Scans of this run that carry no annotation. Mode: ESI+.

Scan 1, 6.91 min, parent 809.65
m/z	abundance
46.62	8
56.73	12
61.27	10
73.42	8
77.53	10
88.08	10
121.43	8
140.08	11
166.13	10
184.07	43
249.59	8
291.34	13
354.67	9
367.83	10
451.76	10
544.14	22
626.60	26
627.58	20
750.56	31
750.67	10
757.75	8
809.66	100

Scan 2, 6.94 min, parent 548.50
m/z	abundance
50.76	15
69.07	19
91.82	15
107.04	97
115.45	15
145.71	15
149.06	76
160.27	17
163.11	41
167.07	100
183.37	30
205.12	16
205.17	18
240.63	22
241.51	15
287.80	17
423.36	20
475.41	25
493.54	16
514.20	16
524.92	15
548.53	21

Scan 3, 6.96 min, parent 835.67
m/z	abundance
49.84	4
75.74	4
83.09	9
86.09	5
132.28	4
146.98	4
154.31	4
234.78	7
241.39	4
250.51	4
300.11	4
320.60	7
451.29	6
570.86	9
638.69	4
652.62	6
654.38	5
776.59	33
829.99	5
833.40	7
835.66	100
835.89	5

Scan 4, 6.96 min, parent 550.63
m/z	abundance
42.76	3
51.87	3
53.85	4
54.64	3
56.55	3
58.35	5
108.02	3
119.20	3
119.23	3
163.57	12
165.17	3
243.48	6
269.41	5
303.20	6
324.13	3
329.92	5
423.41	8
547.22	3
550.45	11
550.54	11
550.63	100
550.79	6

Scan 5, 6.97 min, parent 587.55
m/z	abundance
50.49	5
57.10	5
59.06	15
91.60	5
91.97	5
102.43	5
123.43	6
128.49	5
151.39	10
165.88	5
179.62	12
184.10	7
194.94	5
241.10	5
278.56	5
296.38	5
302.01	6
362.90	7
395.12	5
583.59	6
587.54	100
587.62	15

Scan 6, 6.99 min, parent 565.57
m/z	abundance
55.89	7
67.11	8
81.07	19
119.43	10
126.98	8
236.94	12
251.71	7
282.28	100
282.34	24
290.37	13
298.46	7
299.31	14
307.70	7
310.31	33
310.35	16
310.49	7
311.31	15
311.41	7
319.67	7
324.99	14
525.53	7
530.11	7

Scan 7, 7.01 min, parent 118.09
m/z	abundance
43.04	60
46.42	7
54.88	10
56.10	9
58.06	100
58.10	10
58.19	8
58.26	9
58.28	10
59.07	49
61.07	9
61.56	7
69.33	10
74.59	10
76.88	7
86.43	14
118.08	22

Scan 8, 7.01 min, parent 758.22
m/z	abundance
55.21	14
59.06	26
73.05	37
133.09	25
145.52	12
147.07	18
168.91	17
184.07	27
184.12	15
207.04	21
221.60	12
247.79	12
281.05	100
318.32	23
341.01	28
355.06	29
415.04	15
429.09	63
492.98	25
503.12	14
512.36	13
758.56	17

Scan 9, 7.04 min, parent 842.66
m/z	abundance
45.81	7
77.03	9
93.24	9
97.42	14
118.27	7
152.77	7
154.85	10
171.39	10
184.07	100
184.15	12
186.32	8
186.70	7
257.01	9
347.36	8
383.23	11
385.90	11
474.58	8
486.78	25
526.75	9
725.87	8
754.89	8
842.65	18

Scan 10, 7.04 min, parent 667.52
m/z	abundance
54.29	12
59.05	15
89.67	30
109.05	11
113.06	12
115.00	11
148.21	11
153.76	15
205.34	12
215.00	12
308.57	12
332.87	12
391.16	13
467.09	28
468.77	12
533.63	11
576.92	12
590.69	12
596.37	11
661.17	15
667.53	100
667.62	15

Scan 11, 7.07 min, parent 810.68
m/z	abundance
45.03	10
48.35	6
54.78	7
101.27	12
109.89	6
137.54	6
142.33	7
169.34	7
184.07	34
264.27	13
280.85	7
366.41	7
608.99	7
630.61	100
631.60	13
637.73	7
714.03	8
764.04	7
772.16	7
789.48	6
792.67	47
793.66	15

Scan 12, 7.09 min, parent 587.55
m/z	abundance
45.57	5
45.67	5
51.06	19
56.48	4
64.39	18
64.45	7
64.46	5
80.60	6
105.98	6
107.85	9
114.46	5
117.33	5
175.86	5
229.21	4
262.72	5
309.88	4
310.86	5
390.01	4
587.36	9
587.47	5
587.55	100
587.67	10

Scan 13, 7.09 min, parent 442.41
m/z	abundance
45.32	8
57.07	95
71.08	20
97.30	7
109.22	9
110.72	8
115.53	8
125.54	8
150.20	10
170.15	9
190.13	100
190.18	12
192.50	8
233.48	9
288.46	14
290.78	11
298.03	7
380.55	9
389.68	8
392.48	8
393.83	18
394.28	7

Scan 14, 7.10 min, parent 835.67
m/z	abundance
48.64	34
78.16	49
96.01	36
96.69	52
98.51	48
160.42	36
188.32	36
214.42	34
246.73	39
306.35	42
361.81	38
491.92	37
533.19	58
536.50	32
547.95	37
652.57	37
662.34	54
776.57	43
782.18	46
782.26	33
823.90	43
835.68	100

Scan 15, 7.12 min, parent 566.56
m/z	abundance
44.05	8
50.66	5
60.48	9
62.06	12
82.57	3
187.19	4
211.74	7
282.28	87
282.39	6
300.29	43
306.90	4
308.13	6
309.33	4
310.24	4
310.31	100
310.37	10
310.47	3
311.29	12
312.33	6
328.32	22
501.11	4
554.32	4

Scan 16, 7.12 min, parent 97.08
m/z	abundance
51.61	70
60.62	76
69.97	75
77.05	100
80.08	75
80.17	75

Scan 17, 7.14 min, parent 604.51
m/z	abundance
43.49	19
66.00	37
142.51	20
148.45	23
155.32	20
160.80	25
168.52	19
169.64	19
264.27	43
287.83	19
352.99	27
359.18	20
374.74	20
425.35	22
436.30	19
492.68	21
513.83	19
514.32	21
536.89	26
547.17	23
576.83	23
604.51	100

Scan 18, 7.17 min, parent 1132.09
m/z	abundance
44.05	13
105.43	7
119.74	9
120.47	7
143.13	5
172.88	5
280.67	6
282.28	57
283.25	9
300.29	47
309.03	6
310.31	49
310.55	6
328.32	69
495.01	6
566.55	100
566.65	9
567.54	9
633.83	6
809.19	6
900.06	5
978.75	6

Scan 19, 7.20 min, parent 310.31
m/z	abundance
41.04	23
43.02	34
43.05	12
44.05	13
49.26	10
57.07	28
65.12	9
69.08	30
69.18	16
69.22	21
71.08	36
80.05	38
96.38	15
101.64	9
136.08	9
172.64	12
211.51	14
223.37	9
239.34	9
263.68	11
288.17	9
310.31	100

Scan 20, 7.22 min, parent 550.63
m/z	abundance
53.45	4
91.17	4
117.98	4
122.60	4
142.14	6
148.38	3
152.01	4
169.96	4
177.11	11
206.47	4
250.12	3
250.96	6
295.15	7
298.34	24
322.15	4
326.70	3
431.57	4
454.79	4
500.33	3
516.69	4
550.63	100
550.77	8

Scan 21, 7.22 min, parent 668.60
m/z	abundance
76.46	5
77.11	5
94.94	6
101.10	5
190.18	7
244.20	5
264.43	7
342.65	5
346.95	17
357.49	6
411.56	7
414.27	6
475.93	5
521.44	5
544.05	6
546.19	5
578.46	5
592.86	6
668.59	100
668.71	10
668.76	8
668.82	5

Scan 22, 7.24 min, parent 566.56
m/z	abundance
44.05	8
62.06	27
81.07	4
282.28	67
282.35	6
283.28	6
300.29	31
310.31	100
310.47	3
328.31	20
329.33	5

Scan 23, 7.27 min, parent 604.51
m/z	abundance
40.39	49
45.10	26
49.24	29
49.97	26
75.34	29
142.16	27
159.08	26
163.65	27
176.05	28
245.40	60
255.21	36
288.24	27
292.25	32
328.10	39
328.40	26
346.78	27
381.52	27
419.06	69
439.74	27
548.54	42
573.00	26
604.51	100

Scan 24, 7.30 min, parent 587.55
m/z	abundance
40.14	11
79.70	12
99.08	10
99.38	13
124.84	33
131.64	11
157.09	10
159.18	11
175.06	10
177.57	14
184.70	14
189.99	11
247.03	17
351.23	20
373.05	11
388.97	10
395.11	21
411.14	12
429.13	11
551.28	21
569.15	10
587.54	100

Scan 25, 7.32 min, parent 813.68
m/z	abundance
69.44	10
108.68	10
113.11	30
114.01	11
139.86	10
180.43	20
184.07	100
184.11	10
184.63	9
186.07	41
232.86	28
363.14	17
365.17	23
369.65	24
435.52	10
465.08	12
494.63	10
577.56	10
690.01	10
713.00	11
813.68	21
813.76	15

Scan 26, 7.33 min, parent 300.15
m/z	abundance
40.34	17
45.03	33
47.87	9
58.65	9
67.06	27
70.10	9
72.14	13
77.69	9
108.98	37
114.08	9
120.52	11
139.02	12
141.83	10
142.00	10
174.95	10
194.63	13
212.65	10
241.30	10
245.04	9
295.92	9
300.14	100
300.31	8

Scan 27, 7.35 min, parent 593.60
m/z	abundance
45.03	5
56.94	3
105.98	4
309.33	34
310.14	9
310.31	71
310.41	6
311.31	7
312.10	5
327.34	100
327.42	12
327.48	6
327.52	4
593.58	19

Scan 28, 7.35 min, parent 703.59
m/z	abundance
59.06	10
66.87	6
79.93	5
93.48	6
110.31	4
151.21	5
184.93	4
212.01	5
388.06	5
394.91	5
493.46	5
498.62	18
530.81	5
536.42	6
590.02	5
597.51	6
700.66	4
703.40	5
703.59	100
703.71	9
703.81	6
703.94	5

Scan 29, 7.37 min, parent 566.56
m/z	abundance
62.06	25
66.04	14
95.09	100
97.42	28
121.18	12
132.91	14
133.81	15
206.59	21
226.95	27
239.23	50
251.85	14
282.28	42
283.27	22
285.24	18
302.59	13
310.30	47
310.33	40
311.28	25
328.33	25
337.01	14
369.91	13
415.47	38

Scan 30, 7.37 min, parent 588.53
m/z	abundance
48.60	8
52.01	8
65.20	9
130.28	8
135.65	8
138.03	9
149.28	8
153.20	8
243.29	26
272.20	12
285.99	15
319.16	10
322.33	9
359.75	9
395.14	13
429.33	12
434.36	8
436.76	12
546.16	13
572.11	8
582.25	10
588.54	100

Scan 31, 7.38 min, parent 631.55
m/z	abundance
70.97	8
81.07	63
87.91	9
112.76	11
177.19	9
207.51	11
214.97	9
243.00	9
266.28	15
267.30	11
276.39	11
305.53	8
331.60	12
393.15	9
398.51	8
400.20	12
534.85	9
545.32	10
578.44	10
593.85	8
631.55	100
631.64	22

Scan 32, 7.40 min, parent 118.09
m/z	abundance
43.04	19
43.76	9
44.94	10
45.35	9
46.55	33
47.18	9
50.21	9
51.94	9
52.96	9
56.15	9
58.07	100
58.48	15
59.08	11
62.93	29
72.54	9
74.85	10
95.63	9
100.25	10
100.27	11

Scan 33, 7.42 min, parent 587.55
m/z	abundance
64.73	7
89.48	7
91.87	11
93.99	7
97.04	7
145.06	9
179.29	8
193.80	8
203.25	7
207.43	8
209.53	9
215.48	7
245.72	9
249.01	16
250.18	11
294.89	8
295.72	8
399.66	9
431.69	8
539.99	7
587.38	16
587.54	100

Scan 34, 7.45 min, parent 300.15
m/z	abundance
52.06	18
55.17	15
65.64	13
71.57	16
86.05	23
93.05	19
98.87	15
106.07	100
106.47	36
116.09	14
119.54	18
127.96	18
128.26	13
143.26	12
160.57	14
177.15	12
197.73	21
202.94	12
234.98	14
242.56	15
300.14	33
300.20	30

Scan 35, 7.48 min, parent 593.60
m/z	abundance
59.06	17
61.64	7
69.10	6
75.41	10
133.08	6
210.37	22
211.87	6
279.51	6
279.76	6
299.30	13
309.32	19
310.18	12
310.31	100
315.62	6
327.35	49
327.41	6
341.15	11
372.67	7
389.78	6
470.32	6
593.57	10
593.63	11

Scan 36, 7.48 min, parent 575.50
m/z	abundance
48.25	11
55.92	11
56.11	12
63.44	11
64.81	10
102.95	14
139.59	11
172.12	83
172.15	24
191.72	10
210.05	17
220.97	12
232.22	15
255.61	10
307.97	10
312.32	12
319.26	21
448.43	15
449.56	21
514.67	13
514.95	11
575.49	100

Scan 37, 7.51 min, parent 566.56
m/z	abundance
54.48	33
55.71	25
57.07	26
58.99	25
62.06	100
76.59	25
79.48	29
82.66	27
98.91	35
130.33	25
198.92	35
252.09	24
300.31	50
310.31	95
310.36	29
322.37	41
328.31	37
362.58	29
391.84	29
423.18	41
566.48	36
566.59	55

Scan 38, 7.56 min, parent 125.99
m/z	abundance
40.97	100
41.00	15
41.03	10
42.63	26
53.07	10
58.23	11
62.59	10
76.44	15
81.11	10
81.88	12
84.62	10
103.96	10
106.49	10

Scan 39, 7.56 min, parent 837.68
m/z	abundance
54.00	8
73.71	10
85.97	9
145.52	9
145.89	9
146.97	9
147.02	8
149.37	8
221.63	18
226.11	8
227.53	7
262.17	13
290.90	9
293.06	8
357.06	14
366.41	7
521.04	9
654.63	45
659.66	9
778.61	12
832.78	10
837.68	100

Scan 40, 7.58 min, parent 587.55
m/z	abundance
56.75	12
61.19	12
107.55	12
130.26	15
154.00	14
160.95	12
164.93	14
242.85	20
246.11	16
260.69	18
277.58	12
295.80	12
299.76	11
316.16	12
321.23	15
359.87	29
409.64	13
538.51	13
550.08	12
587.39	13
587.54	100
587.63	14

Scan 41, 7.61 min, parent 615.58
m/z	abundance
47.77	5
56.88	6
94.12	5
97.11	6
106.89	6
109.69	4
137.57	5
144.83	6
160.86	4
161.59	5
218.73	18
241.30	5
298.97	4
347.12	5
353.22	5
387.69	5
474.72	5
480.06	4
554.02	10
579.52	5
615.59	100
615.73	5

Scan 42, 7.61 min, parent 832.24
m/z	abundance
73.05	15
81.41	9
207.03	10
221.09	31
266.99	7
281.06	17
312.83	6
326.97	11
355.06	100
356.07	30
357.36	7
415.04	8
429.08	50
429.14	10
429.32	7
492.81	7
492.89	7
503.11	22
583.97	6
685.81	28
785.47	19
832.59	8

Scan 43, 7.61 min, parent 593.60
m/z	abundance
64.68	10
86.53	10
88.04	15
89.06	36
94.66	12
144.33	15
150.44	10
152.92	10
188.64	13
206.37	10
302.96	10
309.34	19
310.31	100
311.56	12
327.33	15
449.23	10
483.96	43
576.80	22
586.62	12
588.33	16
593.45	16
593.62	34

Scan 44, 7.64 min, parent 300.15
m/z	abundance
59.09	9
67.73	100
67.78	20
70.80	9
77.04	28
93.06	24
93.09	12
94.06	21
100.33	9
106.06	62
108.51	13
116.61	9
118.62	12
143.28	11
150.83	9
166.29	10
167.20	11
223.96	9
228.88	9
242.10	9
246.12	10
300.15	18

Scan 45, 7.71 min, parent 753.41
m/z	abundance
42.52	14
74.90	9
112.99	12
118.51	8
135.10	9
153.09	8
174.88	8
338.09	8
362.28	8
554.03	8
560.32	8
576.51	11
637.68	10
681.96	8
709.39	8
711.39	41
712.39	100
712.97	20
713.40	11
715.60	8
726.84	9
753.43	13

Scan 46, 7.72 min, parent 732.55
m/z	abundance
64.80	4
108.34	6
142.73	4
163.32	17
171.28	4
172.11	12
173.11	10
204.09	4
207.64	9
214.67	5
260.57	5
294.29	6
363.69	8
392.88	4
401.53	5
434.94	5
540.91	4
546.62	4
620.45	4
706.33	4
732.53	100
732.78	6

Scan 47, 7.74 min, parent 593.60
m/z	abundance
44.06	15
80.55	8
84.94	6
95.57	6
97.10	13
135.44	7
144.27	7
204.28	6
209.26	8
238.69	6
300.23	6
309.33	56
310.31	100
327.33	54
352.77	6
398.62	12
431.68	9
509.27	7
531.02	6
535.50	9
568.24	10
593.60	9

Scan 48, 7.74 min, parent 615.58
m/z	abundance
42.89	11
45.52	12
65.79	12
79.34	12
94.19	11
107.66	11
182.99	10
194.32	10
197.52	11
198.81	11
236.07	14
269.23	12
356.00	32
356.05	11
455.23	11
546.73	11
555.64	12
557.78	10
577.34	12
596.49	10
615.47	39
615.57	100

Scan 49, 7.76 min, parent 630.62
m/z	abundance
80.37	8
132.74	8
159.72	12
201.54	7
205.82	8
244.25	8
252.26	9
264.27	100
269.92	9
278.94	8
282.28	9
283.59	12
295.97	15
324.50	9
378.34	14
407.10	23
455.78	14
552.59	8
619.60	9
619.63	7
630.61	22
630.73	9

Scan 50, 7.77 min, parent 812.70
m/z	abundance
61.17	11
94.50	8
183.99	7
191.27	7
201.49	9
221.05	6
256.55	6
264.27	100
264.31	17
264.46	7
265.27	15
363.74	13
383.65	8
433.59	6
613.55	13
614.61	13
627.57	24
632.63	49
632.73	7
714.28	6
730.17	6
794.68	92

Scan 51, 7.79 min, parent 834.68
m/z	abundance
42.49	6
52.91	4
54.81	6
57.07	6
57.26	7
85.69	5
102.77	10
114.15	5
122.80	5
137.83	5
173.90	10
206.41	4
220.03	6
283.88	4
333.68	4
341.83	6
472.56	5
499.82	4
664.56	5
702.06	5
834.47	13
834.69	100

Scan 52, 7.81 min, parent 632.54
m/z	abundance
45.42	18
45.55	19
59.06	31
59.75	19
73.47	24
74.06	19
83.49	20
195.65	21
203.88	19
229.40	20
249.92	22
254.28	28
269.99	19
328.46	48
378.05	20
467.07	23
467.82	21
480.51	38
495.84	22
625.83	35
627.87	20
632.52	100

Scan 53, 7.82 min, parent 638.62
m/z	abundance
45.05	100
45.08	7
45.10	5
54.59	4
58.13	4
75.01	5
79.45	10
131.80	5
255.54	4
256.36	4
282.27	10
283.26	10
322.52	6
335.00	17
335.04	5
338.69	4
403.25	4
409.75	4
535.20	4
554.84	9
638.55	8
638.60	5

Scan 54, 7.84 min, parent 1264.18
m/z	abundance
57.52	10
80.93	10
117.81	10
143.43	15
162.16	16
206.67	13
226.95	10
230.81	10
242.92	40
242.98	11
313.40	9
458.82	9
470.70	9
495.04	10
616.56	100
617.57	16
670.61	93
672.66	16
771.57	9
816.86	11
1006.68	10
1030.16	10

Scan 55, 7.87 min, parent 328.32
m/z	abundance
40.00	12
41.04	39
43.06	51
44.05	78
44.09	9
58.58	10
62.06	100
62.10	8
67.05	20
88.19	8
93.08	8
95.08	55
95.26	8
106.06	17
154.91	9
163.77	19
172.97	10
186.11	11
208.87	9
250.08	8
295.91	9
303.27	8

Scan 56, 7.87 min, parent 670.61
m/z	abundance
40.77	8
42.41	9
47.58	9
71.52	9
74.80	10
93.21	9
144.89	13
171.51	9
184.96	12
187.18	10
235.62	10
268.94	10
274.01	8
411.51	10
452.74	8
519.36	9
533.84	9
568.44	12
663.45	11
663.55	9
670.61	100
670.71	13

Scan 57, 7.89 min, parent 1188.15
m/z	abundance
51.36	10
140.22	12
195.50	14
310.31	66
310.36	16
311.31	10
328.32	18
381.85	11
494.77	13
497.58	9
525.40	11
594.58	100
594.68	20
616.57	15
617.56	25
682.50	21
755.91	11
759.85	11
760.23	15
894.58	11
924.90	10
1052.69	14

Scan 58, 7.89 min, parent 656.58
m/z	abundance
48.84	13
51.57	13
54.20	21
68.31	26
89.06	22
98.15	12
106.99	18
115.35	17
132.40	12
140.32	12
141.84	13
156.05	14
170.68	13
177.66	13
198.17	14
434.48	13
435.09	14
439.38	100
505.39	13
507.53	12
510.49	14
656.36	22

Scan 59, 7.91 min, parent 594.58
m/z	abundance
62.06	30
310.13	5
310.31	100
310.40	3
310.45	4
328.32	36
328.39	4
332.36	4
338.32	5

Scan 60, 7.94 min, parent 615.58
m/z	abundance
41.44	8
59.06	28
89.06	12
109.67	11
133.08	11
138.80	7
153.34	7
193.26	10
201.13	7
239.65	9
279.24	39
284.48	8
319.69	8
369.82	7
412.63	7
422.81	10
431.30	7
476.23	11
520.41	7
615.46	7
615.58	100
615.69	8

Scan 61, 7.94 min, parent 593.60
m/z	abundance
48.89	11
60.17	12
63.20	21
75.32	15
88.54	14
120.52	38
128.65	11
152.18	15
188.60	13
247.57	12
293.02	12
309.32	22
310.31	100
310.94	18
327.33	68
327.90	12
328.32	39
345.17	25
396.89	15
466.60	12
575.58	19
593.38	25

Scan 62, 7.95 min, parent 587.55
m/z	abundance
68.08	5
72.03	6
81.93	5
91.87	5
105.50	5
118.62	7
127.94	5
134.10	25
141.54	9
159.56	5
160.15	9
166.89	5
177.57	7
197.17	5
222.73	5
313.89	5
317.34	5
342.82	5
426.36	5
443.56	5
587.55	100
587.64	11

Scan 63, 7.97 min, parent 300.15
m/z	abundance
54.09	10
65.35	10
69.07	35
79.81	12
84.74	10
93.06	34
93.08	16
106.06	100
121.60	10
130.24	10
140.88	10
142.91	10
147.05	10
155.47	10
184.39	12
186.07	11
194.57	10
202.40	11
238.45	20
242.47	12
253.30	11
300.14	36

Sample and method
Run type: pooled QC
Method: Q-TOF, positive mode, MS/MS
Data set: Metabolomics Workbench ST000339 - GNPS - Metabolites in peritoneal macrophages and bone marrow derived macrophages
